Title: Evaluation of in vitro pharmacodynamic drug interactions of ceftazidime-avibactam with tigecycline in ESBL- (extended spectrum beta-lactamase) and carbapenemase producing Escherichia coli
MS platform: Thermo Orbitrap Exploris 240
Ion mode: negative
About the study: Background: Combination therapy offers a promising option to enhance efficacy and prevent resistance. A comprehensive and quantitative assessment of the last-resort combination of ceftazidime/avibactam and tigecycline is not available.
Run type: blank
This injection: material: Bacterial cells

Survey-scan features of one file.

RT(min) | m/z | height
3.68 | 225.0896 | 1.3e5
3.68 | 200.0944 | 1.3e5
3.68 | 210.0787 | 1.2e5
3.68 | 183.0678 | 1.1e5
3.68 | 189.0784 | 1.1e5
3.68 | 295.8655 | 8.4e4
3.68 | 293.8678 | 7.8e4
3.68 | 156.0569 | 7.7e4
3.68 | 160.0518 | 5.7e4
3.68 | 173.0470 | 5.5e4
3.69 | 91.0303 | 8.9e5
3.69 | 145.0522 | 6.0e5
3.69 | 130.0412 | 4.5e5
3.69 | 118.0412 | 3.2e5
3.69 | 114.9364 | 2.9e5
3.69 | 147.0678 | 2.4e5
3.69 | 134.0362 | 1.8e5
3.69 | 144.0569 | 1.5e5
3.69 | 116.9346 | 1.3e5
3.69 | 81.0459 | 1.2e5
3.69 | 79.0302 | 8.5e4
3.69 | 119.0616 | 6.6e4
3.69 | 178.0624 | 6.5e4
3.69 | 160.0631 | 6.3e4
3.69 | 110.0442 | 5.7e4
3.70 | 121.0297 | 1.2e5
3.71 | 134.8652 | 1.6e6
3.71 | 136.8634 | 8.5e5
3.71 | 138.9653 | 9.1e4
3.74 | 90.0099 | 1.2e5
3.74 | 87.0452 | 7.9e4
3.76 | 179.0383 | 1.4e5
3.77 | 61.9884 | 1.5e6
3.77 | 167.8370 | 7.2e5
3.78 | 194.9060 | 1.0e5
3.80 | 73.0296 | 1.1e6
3.80 | 114.9364 | 1.3e5
3.80 | 198.8510 | 8.8e4
3.82 | 136.8634 | 7.5e5
3.82 | 171.0679 | 4.8e5
3.82 | 283.9066 | 2.0e5
3.82 | 363.9446 | 1.9e5
3.82 | 213.0897 | 1.9e5
3.82 | 285.9048 | 1.7e5
3.82 | 365.9427 | 1.7e5
3.82 | 172.0631 | 1.6e5
3.82 | 225.0897 | 1.5e5
3.82 | 233.9848 | 1.5e5
3.82 | 183.0679 | 1.1e5
3.82 | 212.0944 | 1.1e5
3.82 | 314.0223 | 1.1e5
3.82 | 295.8657 | 1.1e5
3.82 | 210.0788 | 1.1e5
3.82 | 184.0631 | 1.0e5
3.82 | 333.8816 | 9.4e4
3.82 | 188.0943 | 9.3e4
3.82 | 276.0066 | 9.2e4
3.82 | 60.0173 | 9.0e4
3.82 | 293.8677 | 9.0e4
3.82 | 227.1053 | 7.2e4
3.82 | 403.6624 | 7.0e4
3.82 | 174.0675 | 6.3e4
3.82 | 228.0892 | 6.2e4
3.86 | 171.8320 | 3.5e5
3.87 | 73.0296 | 1.1e6
3.87 | 141.0171 | 7.1e5
3.87 | 155.0019 | 5.0e5
3.88 | 363.9446 | 1.8e5
3.88 | 195.9772 | 1.7e5
3.88 | 114.9365 | 1.6e5
3.88 | 314.0223 | 1.2e5
3.90 | 61.9884 | 1.4e6
3.90 | 204.9430 | 8.0e4
3.90 | 190.0737 | 5.8e4
3.92 | 114.9364 | 2.6e5
3.92 | 90.0098 | 2.5e5
3.92 | 116.0255 | 2.1e5
3.92 | 154.9426 | 1.9e5
3.92 | 66.0098 | 1.8e5
3.92 | 163.9084 | 1.6e5
3.92 | 104.0256 | 1.3e5
3.92 | 69.0095 | 1.3e5
3.92 | 254.8391 | 1.1e5
3.92 | 252.8412 | 1.1e5
3.92 | 108.0205 | 8.9e4
3.92 | 234.9800 | 8.1e4
3.92 | 93.0095 | 7.9e4
3.93 | 267.0719 | 7.7e4
3.94 | 121.0296 | 1.5e5
3.98 | 234.9800 | 1.0e5
3.99 | 363.9445 | 1.2e5
3.99 | 365.9425 | 1.2e5
3.99 | 295.8656 | 7.1e4
3.99 | 316.0203 | 5.6e4
4.00 | 167.8369 | 1.1e6
4.00 | 169.8338 | 1.0e6
4.00 | 276.0145 | 9.9e4
4.01 | 61.9884 | 1.4e6
4.01 | 161.8853 | 7.7e4
4.02 | 73.0296 | 1.0e6
4.03 | 141.0171 | 7.2e5
4.03 | 114.9364 | 2.7e5
4.03 | 136.0518 | 2.4e5
4.03 | 66.0179 | 8.0e4
4.03 | 121.0409 | 7.2e4
4.03 | 235.9830 | 6.7e4
4.03 | 142.0412 | 6.7e4
4.04 | 171.0678 | 4.0e5
4.04 | 283.9066 | 2.2e5
4.04 | 172.0631 | 1.7e5
4.04 | 233.9848 | 1.4e5
4.04 | 225.0896 | 1.2e5
4.04 | 200.0943 | 1.1e5
4.04 | 183.0678 | 1.1e5
4.04 | 212.0943 | 1.1e5
4.04 | 210.0787 | 1.1e5
4.04 | 293.8677 | 1.1e5
4.04 | 333.8815 | 9.2e4
4.04 | 401.6645 | 8.7e4
4.04 | 403.6622 | 8.4e4
4.04 | 276.0067 | 7.9e4
4.04 | 331.8835 | 7.9e4
4.04 | 260.9956 | 7.1e4
4.04 | 216.0893 | 6.4e4
4.04 | 252.1005 | 6.2e4
4.04 | 161.0471 | 6.1e4
4.04 | 228.9874 | 5.9e4
4.04 | 205.8673 | 5.7e4
4.05 | 66.0098 | 1.2e5
4.05 | 205.0733 | 1.1e5
4.06 | 109.0408 | 1.2e6
4.06 | 132.0569 | 7.4e5
4.06 | 124.0518 | 5.9e5
4.06 | 145.0521 | 5.9e5
4.06 | 107.0364 | 5.0e5
4.06 | 130.0412 | 4.4e5
4.06 | 157.0522 | 4.0e5
4.06 | 92.0255 | 3.9e5
4.06 | 120.0569 | 3.8e5
4.06 | 133.0521 | 3.4e5
4.06 | 159.0678 | 3.3e5
4.06 | 131.0365 | 3.1e5
4.06 | 118.0412 | 2.9e5
4.06 | 186.0787 | 2.9e5
4.06 | 82.0299 | 2.7e5
4.06 | 65.9986 | 2.7e5
4.06 | 148.0518 | 2.7e5
4.06 | 123.0566 | 2.4e5
4.06 | 163.0627 | 2.4e5
4.06 | 114.9364 | 2.4e5
4.06 | 121.0521 | 2.4e5
4.06 | 105.0459 | 2.3e5
4.06 | 134.0725 | 2.3e5
4.06 | 150.0674 | 2.2e5
4.06 | 95.0252 | 2.1e5
4.06 | 138.0674 | 2.0e5
4.06 | 110.0361 | 1.9e5
4.06 | 147.0678 | 1.9e5
4.06 | 134.0361 | 1.9e5
4.06 | 144.0569 | 1.7e5
4.06 | 67.0302 | 1.7e5
4.06 | 122.0361 | 1.6e5
4.06 | 96.0568 | 1.5e5
4.06 | 177.0783 | 1.4e5
4.06 | 161.0835 | 1.2e5
4.06 | 116.9346 | 1.2e5
4.06 | 107.0252 | 1.2e5
4.06 | 146.0726 | 1.1e5
4.06 | 107.0381 | 9.3e4
4.06 | 164.0468 | 7.4e4
4.06 | 178.0624 | 6.2e4
4.06 | 119.0364 | 5.6e4
4.08 | 61.9884 | 1.5e6
4.08 | 146.9661 | 4.3e5
4.11 | 167.8369 | 8.5e5
4.11 | 169.8338 | 7.5e5
4.12 | 275.0113 | 1.3e6
4.12 | 196.9721 | 9.1e5
4.12 | 131.0365 | 2.8e5
4.12 | 173.0835 | 1.6e5
4.12 | 90.0098 | 1.6e5
4.12 | 195.9773 | 1.4e5
4.12 | 66.0098 | 1.2e5
4.13 | 122.9514 | 8.4e4
4.14 | 365.9425 | 1.4e5
4.14 | 314.0223 | 9.3e4
4.14 | 276.0066 | 7.0e4
4.14 | 202.0736 | 6.6e4
4.14 | 106.0386 | 6.1e4
4.14 | 174.0786 | 5.9e4
4.14 | 156.0569 | 5.8e4
4.14 | 201.0783 | 5.7e4
4.17 | 123.9022 | 5.3e5
4.17 | 163.9085 | 1.9e5
4.17 | 166.9081 | 1.1e5
4.18 | 167.8369 | 9.4e5
4.18 | 73.0296 | 8.9e5
4.19 | 121.0296 | 1.3e5
4.19 | 158.9108 | 7.6e4
4.20 | 275.0113 | 1.2e6
